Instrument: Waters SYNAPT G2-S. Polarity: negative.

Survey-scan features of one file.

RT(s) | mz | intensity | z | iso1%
34 | 164.927 | 5.0e2 | - | -
46 | 220.889 | 1.3e3 | - | -
46 | 146.046 | 9.3e2 | - | -
51 | 119.035 | 1.4e3 | - | -
51 | 190.017 | 1.1e3 | - | -
54 | 142.051 | 1.4e3 | - | -
54 | 144.066 | 1.1e3 | - | -
59 | 196.885 | 5.1e2 | - | -
63 | 199.940 | 1.3e3 | - | -
63 | 213.001 | 1.2e3 | - | -
63 | 194.049 | 8.9e2 | - | -
63 | 474.876 | 6.2e2 | - | -
63 | 334.944 | 6.1e2 | - | -
63 | 270.106 | 4.7e2 | - | -
63 | 257.981 | 4.5e2 | - | -
63 | 165.067 | 3.3e2 | - | -
63 | 458.953 | 3.3e2 | - | -
66 | 280.987 | 1.3e3 | - | -
66 | 353.992 | 9.7e2 | - | -
66 | 284.988 | 6.3e2 | - | -
66 | 108.021 | 5.8e2 | - | -
66 | 329.003 | 2.8e2 | - | -
71 | 440.005 | 1.1e3 | - | -
71 | 303.053 | 7.1e2 | - | -
71 | 557.218 | 3.0e2 | - | -
74 | 157.014 | 8.0e2 | - | -
74 | 347.943 | 7.7e2 | - | -
74 | 206.974 | 4.7e2 | - | -
74 | 412.968 | 3.1e2 | - | -
79 | 296.928 | 9.2e2 | - | -
79 | 123.009 | 7.2e2 | - | -
79 | 245.092 | 6.0e2 | - | -
79 | 244.967 | 5.9e2 | - | -
79 | 485.079 | 5.6e2 | - | -
79 | 202.964 | 3.4e2 | - | -
83 | 245.112 | 1.0e3 | - | -
83 | 186.928 | 8.3e2 | - | -
83 | 267.071 | 6.8e2 | - | -
83 | 284.085 | 6.6e2 | - | -
83 | 172.062 | 5.1e2 | - | -
